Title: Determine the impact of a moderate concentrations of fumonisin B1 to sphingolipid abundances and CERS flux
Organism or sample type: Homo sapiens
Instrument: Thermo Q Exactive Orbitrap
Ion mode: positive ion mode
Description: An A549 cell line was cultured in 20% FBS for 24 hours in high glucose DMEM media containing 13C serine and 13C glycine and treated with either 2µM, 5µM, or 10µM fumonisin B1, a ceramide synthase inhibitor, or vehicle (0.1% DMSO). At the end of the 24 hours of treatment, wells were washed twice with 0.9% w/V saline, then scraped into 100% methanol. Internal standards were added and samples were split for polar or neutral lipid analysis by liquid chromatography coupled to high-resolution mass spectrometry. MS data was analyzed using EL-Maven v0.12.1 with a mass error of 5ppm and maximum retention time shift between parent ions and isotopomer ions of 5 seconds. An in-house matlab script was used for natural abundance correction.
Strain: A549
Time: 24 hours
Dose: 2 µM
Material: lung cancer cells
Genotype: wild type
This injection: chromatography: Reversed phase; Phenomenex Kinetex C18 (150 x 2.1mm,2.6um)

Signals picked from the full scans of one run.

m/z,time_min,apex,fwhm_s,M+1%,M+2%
1604.162,11.73,4.8e5,8,-,-
722.305,11.73,4.8e5,6,-,-
860.334,11.73,4.0e5,3,-,-
933.618,11.73,3.8e5,5,-,-
847.605,11.74,7.3e5,7,-,-
1432.074,11.74,5.3e5,3,-,-
908.616,11.74,5.3e5,7,-,-
533.493,11.75,7.1e5,6,-,-
1643.182,11.75,5.8e5,9,-,-
780.590,11.76,1.7e6,5,51,-
738.542,11.76,1.2e6,7,50,-
940.682,11.76,7.3e5,4,48,-
822.542,11.76,7.3e5,8,62,-
1506.902,11.76,6.0e5,4,112,103
710.305,11.76,5.5e5,4,-,-
922.787,11.76,4.8e5,10,-,-
1580.164,11.77,1.3e6,7,84,62
1281.841,11.77,1.2e6,5,81,69
723.661,11.77,1.1e6,4,55,-
854.245,11.77,8.6e5,3,-,-
1464.137,11.77,5.4e5,6,-,-
812.557,11.77,4.7e5,6,-,-
744.582,11.77,3.7e5,4,-,-
872.770,11.77,3.5e5,3,-,-
1602.141,11.77,3.4e5,4,108,-
1557.166,11.78,1.8e6,4,53,-
1538.114,11.78,7.6e5,7,-,-
816.555,11.78,6.1e5,10,-,-
952.833,11.78,4.4e5,5,-,-
892.322,11.78,3.5e5,3,-,-
959.325,11.78,3.0e5,4,-,-
538.519,11.78,1.7e6,3,35,-
753.588,11.78,1.2e6,4,52,59
522.516,11.79,1.5e6,4,27,-
1450.123,11.79,1.4e6,4,80,-
778.538,11.79,8.7e5,9,-,-
633.581,11.79,8.0e5,9,65,-
651.535,11.79,7.2e5,8,-,-
540.526,11.79,6.9e5,3,-,-
1606.178,11.79,6.4e5,6,84,59
